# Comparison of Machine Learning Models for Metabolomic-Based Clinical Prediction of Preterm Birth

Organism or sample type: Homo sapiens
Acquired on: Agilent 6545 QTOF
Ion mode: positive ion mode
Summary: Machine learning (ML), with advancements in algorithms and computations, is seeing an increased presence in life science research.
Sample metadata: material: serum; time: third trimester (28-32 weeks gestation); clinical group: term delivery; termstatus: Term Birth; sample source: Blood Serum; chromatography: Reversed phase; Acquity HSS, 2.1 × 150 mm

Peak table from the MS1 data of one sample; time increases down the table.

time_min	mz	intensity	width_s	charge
3.58	433.211	7.7e2	5	-
3.59	148.112	2.6e3	3	-
3.59	298.125	1.2e3	4	-
3.59	221.078	5.5e3	7	1
3.60	410.226	1.6e3	6	1
3.60	200.127	1.3e3	3	-
3.60	158.117	4.3e3	3	1
3.60	275.135	1.4e3	9	-
3.60	154.084	1.2e3	4	-
3.61	182.080	3.6e3	4	-
3.61	303.140	2.8e3	4	-
3.61	345.150	1.3e3	7	-
3.61	259.078	1.2e3	3	-
3.61	159.065	1.1e3	3	-
3.61	132.102	1.1e3	5	-
3.61	109.041	9.0e2	4	-
3.62	199.094	4.1e3	4	1
3.62	239.088	2.4e3	6	-
3.62	263.079	1.1e3	6	-
3.63	168.099	1.8e3	4	-
3.63	194.079	9.7e2	5	-
3.63	189.123	1.4e3	4	-
3.63	316.210	1.1e3	3	-
3.63	467.175	9.1e2	4	1
3.65	185.105	8.6e2	6	-
3.65	437.223	7.6e2	3	-
3.65	106.041	7.6e2	5	-
3.66	76.523	2.1e3	4	-
3.66	208.133	1.2e3	4	-
3.66	239.070	8.1e2	3	-
3.66	204.060	7.7e2	3	-
3.67	245.099	5.1e3	8	-
3.67	379.192	4.1e3	3	1
3.67	413.214	2.1e3	7	-
3.67	96.080	1.9e3	4	-
3.67	153.578	1.8e3	3	-
3.67	171.099	1.4e3	4	-
3.67	124.006	1.1e3	4	-
3.67	97.537	1.1e3	4	-
3.67	102.091	3.9e3	4	-
3.67	117.549	3.2e3	4	-
3.67	133.065	2.2e3	3	-
3.67	125.535	1.5e3	4	-
3.67	311.127	1.3e3	3	-
3.67	214.015	9.3e2	3	-
3.67	122.546	8.2e2	4	-
3.68	234.109	1.8e3	3	1
3.69	158.096	2.0e3	5	-
3.69	172.097	7.8e2	4	-
3.70	255.170	4.5e3	3	1
3.70	287.160	3.1e3	5	2
3.70	184.097	1.9e3	3	-
3.70	344.156	1.5e3	3	-
3.70	531.312	8.2e2	2	-
3.70	524.197	1.1e3	3	-
3.71	283.174	1.5e3	4	-
3.71	238.104	1.4e3	4	-
3.72	300.200	2.2e3	3	-
3.72	161.064	1.3e3	3	-
3.72	101.530	6.0e3	4	-
3.72	213.109	4.1e3	5	1
3.72	209.137	2.0e3	3	-
3.72	131.049	1.1e3	4	-
3.72	255.086	1.0e3	4	-
3.72	250.068	9.5e2	13	-
3.73	259.114	5.6e3	3	1
3.73	297.130	9.0e2	5	-
3.73	95.085	4.4e3	4	1
3.73	81.017	1.5e3	3	-
3.73	122.046	1.5e3	1	-
3.74	123.080	5.8e3	8	1
3.74	207.062	3.7e3	5	1
3.74	225.043	2.5e3	4	-
3.74	543.277	1.6e3	19	-
3.74	163.072	1.4e3	4	-
3.74	240.120	1.3e3	4	-
3.74	205.106	1.2e3	3	-
3.74	335.157	1.0e3	5	-
3.74	110.536	8.6e2	4	-
3.74	169.086	3.3e3	3	-
3.74	249.070	2.2e3	6	-
3.74	187.096	1.7e3	4	-
3.74	151.077	1.6e3	4	-
3.74	243.054	9.7e2	7	-
3.75	653.361	4.2e3	4	1
3.75	200.089	1.6e3	3	-
3.75	273.130	9.4e2	4	-
3.75	193.093	8.0e2	2	-
3.75	177.051	1.1e3	10	-
3.76	159.113	1.6e3	4	-
3.76	352.222	1.1e3	4	-
3.76	252.132	9.0e2	3	-
3.76	129.102	1.9e3	4	-
3.77	330.177	2.9e3	3	1
3.78	180.099	4.2e3	5	-
3.78	195.099	4.2e3	4	1
3.78	239.138	2.0e3	3	1
3.78	359.166	1.3e3	4	-
3.78	155.106	1.6e3	3	-
3.78	190.083	1.0e3	4	-
3.79	343.030	1.3e3	3	-
3.79	133.538	1.5e3	7	-
3.80	448.240	2.4e3	9	1
3.80	501.266	1.4e3	14	-
3.80	388.182	1.0e3	5	-
3.80	254.135	9.2e2	4	-
3.80	193.083	3.0e3	7	-
3.80	556.308	1.9e3	7	-
3.80	344.157	9.2e2	3	-
3.80	446.225	8.3e2	14	-
3.81	144.101	2.9e3	4	-
3.81	125.107	1.8e3	3	-
3.81	617.313	1.6e3	5	1
3.81	283.114	1.3e3	11	-
3.81	432.209	9.4e2	3	-
3.81	113.025	8.7e2	9	-
3.81	171.112	4.1e3	4	1
3.81	178.083	2.3e3	4	-
3.81	464.235	1.2e3	4	2
3.81	293.098	1.0e3	6	-
3.82	589.318	3.2e3	20	1
3.82	165.091	2.0e3	3	-
3.82	315.147	1.6e3	3	3
3.82	160.169	1.1e3	4	-
3.82	156.102	8.3e2	4	-
3.83	229.104	6.0e3	3	1
3.83	197.078	5.1e3	7	-
3.83	483.256	4.3e3	15	-
3.83	271.114	3.3e3	10	-
3.83	102.091	3.1e3	4	-
3.83	295.128	1.4e3	3	-
3.83	239.088	2.2e3	10	-
3.84	139.075	1.2e3	5	-
3.84	291.130	9.7e2	4	-
3.84	243.083	2.9e3	6	-
3.84	146.059	1.3e3	4	-
3.84	361.172	9.0e2	3	-
3.85	144.080	1.2e3	4	-
3.85	333.114	1.4e3	3	-
3.85	490.251	7.5e2	4	-
3.86	225.073	4.4e3	13	-
3.86	505.300	2.3e3	13	-
3.86	307.127	1.8e3	8	-
3.86	294.132	1.0e3	5	-
3.87	185.115	3.9e3	3	1
3.87	215.088	2.9e3	4	-
3.87	484.259	1.1e3	15	-
3.88	285.130	2.5e3	6	1
3.88	524.282	1.1e3	3	1
3.88	195.099	5.2e3	3	-
3.88	193.046	4.2e3	4	1
3.88	195.063	2.3e3	8	-
3.88	171.065	1.8e3	5	-
3.89	257.135	1.1e3	10	-
3.89	253.154	3.1e3	4	1
3.89	250.083	1.1e3	5	-
3.89	138.091	1.1e3	4	-
3.90	256.024	1.8e3	4	-
3.90	191.044	8.2e2	3	-
3.90	308.109	9.2e2	3	-
3.91	233.125	4.5e3	3	-
3.91	330.177	2.4e3	3	1
3.91	240.158	8.3e2	3	-
3.91	246.169	5.5e3	3	1
3.91	199.057	3.2e3	3	-
3.91	359.166	1.4e3	7	-
3.92	243.119	3.2e3	9	1
3.92	179.127	3.2e3	3	1
3.92	208.094	1.3e3	3	-
3.92	123.091	9.1e2	55	-
3.92	252.083	8.7e2	4	-
3.92	144.101	4.1e3	4	-
3.93	122.096	3.9e3	14	-
3.93	125.059	3.8e3	3	-
3.93	478.250	1.7e3	7	1
3.93	125.107	1.5e3	4	-
3.93	147.041	1.5e3	2	-
3.94	289.124	4.7e3	4	1
3.94	404.214	3.9e3	8	-
3.94	191.029	2.1e3	4	-
3.94	88.039	1.3e3	3	-
3.94	445.230	1.1e3	5	-
3.94	194.117	2.7e3	4	1
3.94	521.294	8.9e2	10	1
3.94	263.136	8.8e2	8	-
3.94	105.033	7.8e2	4	-
3.95	182.115	5.5e3	4	-
3.95	344.226	3.1e3	3	1
3.95	239.125	3.1e3	3	1
3.95	176.068	2.1e3	4	-
3.95	256.116	1.2e3	5	-
3.95	123.080	9.6e2	10	-
3.95	125.541	9.2e2	6	-
3.95	327.200	8.5e2	3	-
3.95	303.131	1.9e3	3	1
3.95	255.170	1.9e3	3	-
3.95	101.020	1.3e3	3	-
3.95	124.075	1.0e3	4	-
3.95	170.081	9.0e2	4	-
3.96	192.062	2.3e3	4	-
3.96	263.073	1.7e3	3	-
3.96	499.250	1.3e3	4	1
3.96	405.217	9.3e2	8	-
3.96	345.177	8.8e2	4	-
3.96	241.067	7.6e2	9	-
3.97	163.039	2.3e3	3	-
3.97	211.057	1.6e3	4	-
3.97	165.091	1.1e3	7	-
3.97	203.028	8.3e2	5	-
3.97	218.138	1.7e3	4	-
3.98	183.062	3.2e3	4	-
3.99	144.080	4.1e3	3	1
3.99	269.135	8.9e2	11	-
3.99	654.345	2.1e3	6	1
4.00	158.048	4.0e3	3	2
4.00	137.534	3.3e3	3	-
4.00	388.219	3.2e3	3	1
4.00	764.429	2.2e3	6	-
4.00	386.203	2.0e3	15	1
4.00	189.013	1.6e3	4	-
4.00	245.185	1.6e3	3	-
4.00	559.308	2.7e3	12	-
4.00	151.073	1.5e3	4	-
4.00	204.158	9.4e2	4	-
4.00	557.293	9.0e2	18	1
4.01	175.034	5.2e3	8	-
4.01	305.147	1.3e3	3	1
4.01	198.110	8.5e2	7	-
4.01	179.067	4.0e3	3	1
4.01	728.382	1.7e3	6	1
4.02	226.105	1.4e3	7	-
4.02	192.099	8.5e2	12	-
4.02	255.120	3.5e3	11	-
4.02	290.158	9.7e2	4	-
4.02	158.117	9.5e2	8	-
4.03	700.387	3.1e3	19	1
4.03	307.161	9.8e2	4	-
4.03	97.065	9.4e2	7	-
4.04	667.377	1.7e3	7	-
4.04	612.334	1.3e3	19	-
4.04	128.070	8.1e2	4	-
4.04	196.058	3.0e3	3	-
4.04	536.269	9.3e2	3	-
4.04	444.245	8.4e2	17	-
4.05	303.139	8.5e2	5	-
4.05	189.050	2.4e3	3	-
4.05	174.112	1.5e3	3	-
4.05	183.033	8.3e2	3	-
4.06	265.152	7.7e2	4	-
4.06	524.282	2.4e3	7	1
4.06	463.289	1.2e3	4	1
4.07	165.048	1.8e3	3	-
4.07	293.185	1.3e3	4	1
4.08	185.078	3.2e3	9	1
4.08	100.075	2.5e3	10	-
4.08	101.950	1.2e3	121	-
4.09	366.237	5.7e3	3	1
4.09	542.300	2.2e3	18	1
4.09	211.057	1.8e3	4	-
4.09	616.368	1.6e3	12	-
4.09	169.084	1.1e3	5	-
4.09	297.130	1.0e3	11	-
4.09	308.688	7.9e2	11	-
4.09	128.107	1.1e3	3	-
4.09	275.079	1.1e3	5	-
4.09	235.070	9.0e2	5	-
4.10	377.140	1.9e3	3	-
4.10	211.143	2.3e3	4	1
4.10	414.198	9.8e2	4	1
4.10	115.041	9.8e2	5	-
4.11	640.359	2.4e3	15	1
4.11	127.038	8.1e2	3	-
4.11	594.324	3.0e3	14	1
4.11	398.203	7.7e2	10	-
4.12	441.245	2.3e3	5	-
4.12	289.151	1.3e3	21	-
4.12	177.050	8.1e2	4	-
4.12	255.083	2.0e3	4	-
4.12	243.083	1.5e3	3	-
4.12	264.123	9.3e2	4	-
4.13	61.007	1.2e3	19	-
4.13	472.240	7.8e2	8	-
4.13	203.138	1.8e3	3	-
4.13	202.083	1.7e3	4	-
4.13	186.068	1.7e3	3	-
4.13	227.125	9.4e2	5	-
4.14	344.193	5.9e3	8	1
4.14	95.049	1.7e3	4	-
4.15	251.124	5.5e3	3	-
4.15	163.072	5.0e3	3	1
4.15	141.091	1.7e3	3	-
4.15	371.226	9.1e2	3	-
4.15	153.090	9.1e2	7	-
4.15	177.100	8.1e2	3	-
4.15	263.138	7.6e2	5	-
4.16	201.109	1.6e3	3	-
4.16	205.084	1.4e3	4	-
4.16	189.050	2.1e3	4	-
4.16	183.033	9.0e2	4	-
4.17	221.128	1.7e3	3	-
4.17	202.596	8.1e2	3	-
4.17	305.146	8.0e2	3	-
4.17	265.118	5.8e3	4	1
4.17	753.448	1.4e3	2	1
4.18	213.073	2.3e3	3	-
4.18	257.098	1.8e3	5	-
4.18	152.036	1.3e3	3	-
4.18	509.271	1.2e3	18	1
4.18	149.023	1.1e3	4	-
4.18	180.065	2.8e3	4	1
4.18	372.497	2.2e3	3	3
4.18	550.259	2.0e3	3	2
4.18	165.051	1.2e3	4	-
4.18	224.029	8.7e2	3	-
4.18	125.059	8.3e2	5	-
4.18	155.012	7.6e2	3	-
4.19	105.033	3.9e3	3	1
4.19	626.350	3.8e3	19	1
4.19	263.051	3.6e3	3	1
4.19	114.128	3.0e3	3	-
4.19	207.100	1.6e3	5	-
4.19	202.047	1.5e3	3	-
4.19	223.059	9.6e2	4	-
4.19	558.241	8.6e2	3	2
4.20	333.150	2.9e3	4	1
4.20	218.063	9.1e2	3	-
4.20	345.177	8.7e2	3	-
4.20	291.166	1.6e3	8	1
4.20	197.115	1.6e3	7	-
4.20	227.150	9.9e2	3	-
4.21	193.143	2.4e3	5	-
4.22	407.187	4.5e3	3	1
4.22	222.148	9.8e2	4	-
4.22	364.221	1.3e3	14	-
4.22	839.450	1.1e3	19	-
4.23	614.780	4.2e3	3	2
4.23	269.135	2.8e3	3	-
4.23	778.445	1.1e3	13	-
4.23	415.511	3.7e3	3	3
4.23	311.886	2.0e3	3	2
4.23	402.862	1.9e3	3	3
4.23	235.093	1.8e3	8	1
4.23	287.145	1.6e3	4	1
4.23	622.762	1.5e3	3	2
4.23	312.136	1.3e3	4	-
4.23	123.080	1.1e3	7	-
4.23	610.319	1.0e3	6	1
4.23	116.106	9.7e2	4	-
4.24	251.124	5.0e3	3	-
4.24	521.748	1.5e3	3	2
4.24	625.771	1.1e3	3	2
4.24	714.401	7.7e2	14	1
4.25	116.049	5.6e3	6	-
4.25	811.455	3.5e3	11	1
4.25	670.376	3.3e3	12	1
4.25	353.490	1.9e3	3	3
4.25	706.395	1.1e3	13	-
4.25	797.438	9.8e2	3	1
4.25	513.302	9.7e2	3	-
4.25	779.433	8.1e2	26	-
4.25	635.351	2.3e3	7	1
4.25	765.416	1.7e3	16	1
4.25	723.402	1.4e3	11	1
4.25	348.149	1.3e3	3	-
4.25	876.487	1.2e3	18	-
4.25	727.436	9.5e2	11	-
4.26	463.529	2.4e3	3	3
4.26	686.806	2.3e3	3	2
4.26	450.879	1.8e3	3	3
4.26	347.898	1.7e3	3	2
4.26	668.361	1.2e3	10	1
4.26	950.518	1.1e3	12	1
4.26	361.151	8.4e2	5	-
4.26	889.512	8.1e2	10	-
4.26	253.141	7.8e2	4	-
4.26	116.550	7.6e2	5	-
4.26	705.392	2.6e3	13	-
4.26	643.290	2.1e3	3	2
4.26	434.518	1.8e3	4	3
4.26	421.869	1.4e3	3	3
4.26	207.062	1.4e3	6	-
4.26	326.392	9.6e2	3	-
4.27	175.073	1.7e3	3	-
4.27	326.140	1.3e3	3	2
4.27	768.847	1.2e3	4	2
4.27	179.154	1.1e3	4	-
4.27	230.107	7.7e2	7	-
4.28	177.051	2.0e3	4	-
4.28	162.128	1.1e3	4	-
4.28	153.067	9.1e2	7	-
4.28	987.561	8.1e2	31	-
4.28	208.094	2.0e3	3	-
4.28	152.070	1.2e3	4	-
4.29	441.737	8.0e2	10	-
4.29	227.089	5.4e3	3	1
4.29	273.130	2.4e3	3	1
4.29	319.168	1.0e3	5	-
4.29	267.178	8.2e2	6	-
4.30	169.086	2.1e3	5	-
4.30	194.115	1.7e3	5	-
